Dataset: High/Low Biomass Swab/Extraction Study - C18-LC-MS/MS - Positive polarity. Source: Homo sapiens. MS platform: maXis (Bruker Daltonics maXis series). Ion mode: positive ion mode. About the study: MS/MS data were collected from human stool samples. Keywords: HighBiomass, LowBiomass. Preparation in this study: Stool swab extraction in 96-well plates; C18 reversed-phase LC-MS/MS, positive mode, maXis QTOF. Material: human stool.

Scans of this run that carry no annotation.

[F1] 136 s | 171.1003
[111.080,72]
[125.094,111]
[139.053,71]
[143.108,76]
[151.073,105]
[153.089,81]
[153.118,94]
[159.061,86]
[161.062,146]
[168.032,78]
[168.057,71]
[168.071,92]
[169.077,76]
[171.100,1000]

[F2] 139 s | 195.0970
[96.083,263]
[116.047,275]
[125.061,466]
[133.095,286]
[136.075,271]
[138.063,321]
[143.032,286]
[147.053,538]
[149.061,275]
[150.927,267]
[151.036,656]
[163.001,263]
[166.984,263]
[195.098,1000]

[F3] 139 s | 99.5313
[97.030,923]
[98.026,1000]

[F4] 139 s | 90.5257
[79.017,1000]
[88.026,779]

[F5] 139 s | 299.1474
[153.094,385]
[182.992,312]
[184.085,282]
[200.092,458]
[217.027,269]
[219.113,269]
[231.082,252]
[243.057,249]
[250.075,272]
[268.070,515]
[281.133,316]
[283.176,512]
[297.130,282]
[299.146,1000]

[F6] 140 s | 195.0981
[85.029,429]
[119.085,457]
[123.066,471]
[130.012,471]
[131.023,464]
[135.098,536]
[146.059,593]
[151.036,864]
[153.096,436]
[165.061,493]
[177.089,678]
[179.068,1000]
[183.079,464]
[185.058,628]

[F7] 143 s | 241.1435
[95.047,242]
[101.057,146]
[113.061,193]
[121.101,312]
[132.104,263]
[143.106,148]
[165.091,222]
[195.102,155]
[197.130,256]
[205.122,212]
[207.139,290]
[223.138,319]
[225.150,277]
[241.142,1000]

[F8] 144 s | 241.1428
[86.094,90]
[95.049,139]
[99.045,125]
[123.078,128]
[147.081,112]
[153.088,103]
[163.074,102]
[197.127,156]
[201.183,95]
[207.138,97]
[223.132,219]
[224.133,101]
[225.118,117]
[241.142,1000]

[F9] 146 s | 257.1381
[107.084,463]
[115.073,523]
[123.083,569]
[133.067,662]
[137.061,1000]
[139.075,491]
[165.093,519]
[179.104,621]
[181.086,421]
[183.101,889]
[197.113,611]
[201.042,444]
[223.130,546]
[239.131,912]

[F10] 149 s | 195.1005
[109.066,555]
[121.067,248]
[122.060,232]
[133.107,335]
[136.073,315]
[149.092,256]
[154.051,256]
[157.065,264]
[160.835,244]
[163.076,496]
[164.060,260]
[167.069,268]
[182.097,252]
[195.099,1000]

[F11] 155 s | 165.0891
[81.067,114]
[95.082,114]
[107.085,108]
[119.085,114]
[120.080,120]
[122.036,120]
[123.081,122]
[124.085,122]
[143.996,120]
[144.047,146]
[155.024,128]
[163.026,218]
[163.077,110]
[165.088,1000]

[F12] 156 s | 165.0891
[92.998,103]
[97.971,89]
[105.071,79]
[119.087,78]
[121.104,82]
[123.082,107]
[124.084,104]
[128.036,93]
[137.096,125]
[143.998,78]
[147.086,193]
[152.042,82]
[153.069,78]
[165.091,1000]

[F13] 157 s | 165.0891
[107.051,74]
[119.084,89]
[121.067,77]
[126.058,83]
[130.060,77]
[136.096,68]
[138.070,79]
[141.055,142]
[143.058,115]
[147.049,74]
[147.121,71]
[154.015,68]
[163.052,64]
[165.090,1000]

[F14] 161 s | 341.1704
[105.033,249]
[121.040,518]
[163.076,1000]
[181.048,161]
[197.079,165]
[198.078,198]
[243.098,182]
[305.143,253]
[305.174,205]
[307.192,158]
[323.159,254]
[324.167,167]
[339.178,340]
[341.170,926]

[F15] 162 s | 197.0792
[109.063,114]
[109.101,179]
[125.061,127]
[129.999,93]
[151.117,118]
[153.088,130]
[154.127,97]
[165.915,93]
[167.067,107]
[179.108,195]
[181.084,119]
[181.122,186]
[194.072,105]
[197.079,1000]

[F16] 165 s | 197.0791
[82.078,76]
[116.081,65]
[119.087,121]
[139.074,69]
[142.041,68]
[153.069,70]
[154.042,66]
[161.097,78]
[165.071,77]
[169.054,68]
[179.106,178]
[181.087,146]
[192.121,81]
[197.078,1000]

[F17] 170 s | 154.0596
[95.048,266]
[95.086,168]
[109.102,123]
[119.056,125]
[122.049,210]
[127.038,212]
[127.114,134]
[128.971,147]
[129.045,130]
[137.061,132]
[138.084,129]
[140.061,129]
[141.050,162]
[154.059,1000]

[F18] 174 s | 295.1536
[99.046,215]
[109.102,213]
[127.112,207]
[133.100,218]
[139.049,278]
[139.107,178]
[155.106,289]
[211.078,260]
[237.096,232]
[276.155,199]
[276.180,190]
[277.125,328]
[279.138,301]
[295.153,1000]

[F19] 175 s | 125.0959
[80.055,257]
[81.071,291]
[83.088,257]
[84.965,243]
[97.064,311]
[107.085,485]
[108.088,485]
[110.032,262]
[125.099,1000]

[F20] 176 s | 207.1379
[109.063,325]
[120.083,220]
[123.077,361]
[125.094,305]
[145.103,390]
[147.119,226]
[148.904,328]
[149.097,928]
[162.103,226]
[168.040,341]
[182.038,223]
[187.084,243]
[190.128,223]
[207.138,1000]

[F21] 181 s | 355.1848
[93.068,136]
[121.041,306]
[125.097,154]
[147.083,126]
[155.106,239]
[193.089,137]
[249.126,126]
[303.149,162]
[319.167,178]
[320.168,142]
[337.176,276]
[338.194,131]
[353.192,478]
[355.184,1000]

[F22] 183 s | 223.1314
[85.064,62]
[121.103,53]
[125.096,44]
[137.099,49]
[149.098,42]
[154.062,37]
[160.075,60]
[179.113,48]
[192.113,43]
[192.134,37]
[205.123,57]
[207.135,109]
[210.082,40]
[223.131,1000]

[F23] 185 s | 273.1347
[99.042,300]
[123.081,337]
[125.097,282]
[150.064,263]
[160.073,288]
[169.093,269]
[187.108,288]
[188.091,269]
[212.081,257]
[222.129,269]
[227.112,1000]
[245.067,291]
[264.125,474]
[273.137,895]

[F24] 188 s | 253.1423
[105.069,160]
[113.060,153]
[125.101,204]
[167.105,150]
[169.078,141]
[189.097,175]
[191.107,155]
[209.152,254]
[210.119,147]
[235.134,216]
[237.114,185]
[237.142,144]
[251.164,149]
[253.142,1000]

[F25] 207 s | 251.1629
[107.089,83]
[125.100,78]
[130.066,82]
[137.094,102]
[148.083,154]
[163.116,127]
[175.107,77]
[177.091,115]
[181.082,108]
[219.078,78]
[220.103,82]
[230.048,88]
[236.168,231]
[251.163,1000]

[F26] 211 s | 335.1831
[99.042,79]
[175.077,73]
[181.051,129]
[197.139,61]
[198.086,58]
[211.127,59]
[221.075,54]
[221.119,58]
[242.119,57]
[255.125,55]
[291.166,56]
[319.192,59]
[333.169,89]
[335.183,1000]

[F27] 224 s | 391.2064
[99.042,101]
[105.069,95]
[109.065,117]
[125.097,91]
[149.062,117]
[153.093,101]
[213.112,208]
[221.098,92]
[243.122,150]
[258.136,121]
[283.126,103]
[333.167,177]
[373.188,112]
[391.210,1000]

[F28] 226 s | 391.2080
[109.064,109]
[109.101,118]
[171.097,111]
[225.149,123]
[227.103,128]
[227.128,184]
[245.135,172]
[249.110,114]
[290.130,110]
[357.209,122]
[373.197,147]
[389.199,143]
[389.248,240]
[391.208,1000]

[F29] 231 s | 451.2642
[189.129,149]
[225.116,136]
[227.126,175]
[235.128,126]
[237.115,260]
[265.145,160]
[279.159,208]
[287.147,131]
[385.193,143]
[431.228,146]
[435.275,149]
[449.211,344]
[449.251,500]
[451.268,1000]

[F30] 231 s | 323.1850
[91.054,385]
[99.044,472]
[135.115,359]
[137.096,372]
[139.106,359]
[163.074,369]
[184.091,342]
[264.167,395]
[289.170,399]
[305.178,372]
[306.204,452]
[307.186,419]
[321.168,604]
[323.183,1000]

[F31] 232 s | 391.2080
[125.094,119]
[149.096,121]
[163.112,132]
[199.067,124]
[249.134,117]
[283.134,147]
[306.157,160]
[335.191,143]
[357.237,116]
[373.192,229]
[375.216,183]
[389.197,157]
[389.250,181]
[391.208,1000]

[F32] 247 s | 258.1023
[105.034,155]
[141.091,49]
[160.992,99]
[163.075,197]
[164.080,134]
[165.078,46]
[179.001,118]
[197.013,131]
[199.176,50]
[212.202,145]
[215.023,58]
[240.132,53]
[241.140,63]
[258.102,1000]

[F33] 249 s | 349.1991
[107.083,24]
[143.106,25]
[152.119,31]
[195.140,35]
[209.049,30]
[227.063,27]
[229.081,28]
[275.162,25]
[294.208,29]
[301.096,28]
[333.204,26]
[339.152,27]
[347.182,42]
[349.200,1000]

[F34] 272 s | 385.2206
[95.086,430]
[121.103,377]
[125.096,385]
[133.101,382]
[141.091,382]
[149.095,357]
[153.127,377]
[189.113,398]
[285.169,357]
[367.204,1000]
[367.235,398]
[383.208,815]
[383.234,398]
[385.224,646]

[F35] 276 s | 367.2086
[125.098,226]
[143.105,209]
[163.110,222]
[179.106,205]
[183.097,313]
[275.195,299]
[276.204,317]
[277.217,272]
[351.215,209]
[351.251,258]
[365.133,605]
[365.195,402]
[365.229,571]
[367.209,1000]

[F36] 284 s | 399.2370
[125.096,521]
[129.091,409]
[159.118,398]
[171.105,457]
[193.126,597]
[227.125,436]
[240.232,640]
[326.132,387]
[343.299,409]
[361.202,575]
[363.127,403]
[365.233,693]
[379.247,527]
[399.239,1000]

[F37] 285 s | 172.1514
[87.045,123]
[99.082,114]
[105.037,150]
[109.120,136]
[111.090,116]
[113.137,124]
[114.094,181]
[128.108,167]
[129.116,107]
[132.003,102]
[142.124,145]
[153.134,126]
[161.035,106]
[172.152,1000]

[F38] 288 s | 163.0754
[97.991,101]
[105.032,341]
[105.051,122]
[106.040,132]
[120.081,94]
[131.050,112]
[132.067,105]
[144.065,110]
[145.102,96]
[149.981,110]
[150.074,151]
[152.084,130]
[161.081,110]
[163.077,1000]

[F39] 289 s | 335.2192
[99.078,207]
[167.105,119]
[172.103,114]
[188.054,113]
[221.080,114]
[260.087,135]
[277.156,124]
[281.197,132]
[292.183,122]
[317.208,139]
[319.190,129]
[325.194,111]
[333.198,142]
[335.220,1000]

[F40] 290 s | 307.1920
[109.101,357]
[121.039,675]
[125.096,396]
[163.080,615]
[163.111,410]
[175.108,530]
[188.119,350]
[191.107,509]
[193.122,459]
[205.126,484]
[273.182,505]
[289.178,1000]
[291.194,866]
[307.196,972]

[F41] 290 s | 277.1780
[85.068,46]
[95.087,56]
[97.100,53]
[123.082,100]
[135.115,71]
[145.108,75]
[177.169,47]
[179.065,55]
[206.110,46]
[229.068,49]
[242.091,49]
[255.124,85]
[259.203,51]
[277.179,1000]

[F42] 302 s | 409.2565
[121.039,36]
[123.038,41]
[123.082,43]
[139.109,46]
[195.123,44]
[253.138,37]
[321.242,53]
[350.267,35]
[375.306,48]
[389.243,36]
[391.244,39]
[393.262,35]
[407.240,44]
[409.257,1000]

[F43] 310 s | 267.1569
[119.089,88]
[123.083,82]
[167.075,76]
[186.111,92]
[197.108,77]
[206.101,80]
[221.160,99]
[236.090,82]
[249.140,90]
[249.196,80]
[250.158,80]
[251.200,174]
[259.145,83]
[267.157,1000]

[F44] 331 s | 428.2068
[113.093,32]
[114.092,1000]
[115.095,180]
[121.102,31]
[149.059,218]
[150.064,43]
[426.159,90]

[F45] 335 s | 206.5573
[105.034,1000]
[106.036,188]
[107.039,81]
[145.091,81]
[160.992,242]
[163.985,81]
[164.079,68]
[177.041,70]
[179.001,313]
[184.185,76]
[186.039,140]
[195.051,516]
[197.013,196]
[204.056,282]

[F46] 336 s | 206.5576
[105.035,1000]
[107.043,77]
[115.054,77]
[123.080,77]
[149.096,78]
[150.098,80]
[160.992,290]
[178.999,323]
[184.188,146]
[189.121,80]
[195.049,275]
[196.046,78]
[197.012,241]
[204.053,138]

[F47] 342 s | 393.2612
[114.094,218]
[125.096,146]
[203.104,141]
[211.072,135]
[274.877,148]
[275.147,198]
[279.159,167]
[295.230,182]
[361.208,172]
[373.233,146]
[375.264,165]
[386.687,208]
[391.242,291]
[393.260,1000]

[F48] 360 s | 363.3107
[89.058,546]
[107.072,281]
[149.094,430]
[191.183,446]
[195.124,374]
[215.103,305]
[261.117,422]
[274.986,305]
[298.212,273]
[303.162,349]
[347.226,385]
[354.177,277]
[361.245,281]
[363.309,1000]

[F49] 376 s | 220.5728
[105.033,1000]
[116.869,86]
[160.992,365]
[163.076,443]
[179.000,250]
[180.000,111]
[191.064,106]
[197.012,617]
[199.027,83]
[209.064,818]
[210.087,89]
[215.024,235]
[216.024,111]
[218.072,197]

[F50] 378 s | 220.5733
[105.034,1000]
[147.119,101]
[160.991,310]
[163.078,278]
[164.084,113]
[166.051,91]
[172.116,147]
[179.000,554]
[191.020,93]
[197.012,285]
[209.063,906]
[210.068,149]
[215.023,207]
[218.071,268]

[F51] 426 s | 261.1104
[87.041,77]
[107.084,76]
[126.860,95]
[127.109,87]
[149.132,76]
[153.092,75]
[184.102,81]
[186.112,116]
[193.950,72]
[221.264,83]
[229.141,92]
[231.149,81]
[239.137,72]
[261.113,1000]

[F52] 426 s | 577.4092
[261.111,133]
[303.187,94]
[365.140,70]
[397.346,915]
[397.387,76]
[398.350,203]
[399.351,86]
[413.372,80]
[415.358,83]
[479.391,69]
[496.415,86]
[501.375,205]
[575.412,1000]
[577.414,226]

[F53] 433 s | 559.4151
[89.062,62]
[107.084,77]
[157.100,39]
[183.116,49]
[227.130,46]
[261.110,84]
[325.197,49]
[375.302,43]
[459.814,53]
[479.393,44]
[480.388,66]
[557.305,51]
[557.388,70]
[559.415,1000]

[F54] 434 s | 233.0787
[87.050,93]
[105.035,50]
[127.008,39]
[130.090,90]
[163.108,83]
[172.099,312]
[173.099,75]
[175.121,85]
[176.098,50]
[177.089,39]
[187.090,61]
[191.177,69]
[217.099,69]
[233.079,1000]

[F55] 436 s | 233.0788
[83.048,117]
[87.043,172]
[117.015,101]
[153.087,71]
[154.960,87]
[158.081,89]
[172.096,324]
[173.095,68]
[176.077,79]
[189.072,114]
[189.113,117]
[214.113,70]
[215.132,84]
[233.080,1000]

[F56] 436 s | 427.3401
[93.069,76]
[121.100,71]
[139.112,82]
[161.129,68]
[173.116,78]
[225.080,66]
[275.195,55]
[283.264,71]
[324.323,108]
[381.350,52]
[411.363,63]
[412.368,56]
[425.329,52]
[427.340,1000]

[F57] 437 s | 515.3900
[109.105,37]
[128.113,43]
[147.112,54]
[155.073,40]
[183.098,37]
[185.120,50]
[223.113,38]
[231.143,43]
[261.111,105]
[283.143,38]
[396.745,39]
[399.277,40]
[513.357,70]
[515.391,1000]

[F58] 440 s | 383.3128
[107.088,66]
[159.125,144]
[164.148,69]
[172.116,65]
[298.147,76]
[301.227,73]
[307.265,69]
[309.286,71]
[325.227,85]
[347.295,73]
[358.278,69]
[365.316,80]
[381.400,78]
[383.314,1000]

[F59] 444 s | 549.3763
[95.062,54]
[208.110,53]
[215.126,75]
[306.164,50]
[337.098,144]
[357.000,52]
[422.214,54]
[471.368,179]
[472.366,70]
[529.344,50]
[546.404,377]
[547.364,315]
[547.411,132]
[549.376,1000]

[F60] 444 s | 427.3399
[79.055,96]
[121.102,93]
[125.057,106]
[129.089,96]
[133.061,117]
[167.108,119]
[266.266,90]
[324.320,139]
[393.350,126]
[409.344,110]
[411.360,230]
[412.362,103]
[425.376,105]
[427.339,1000]
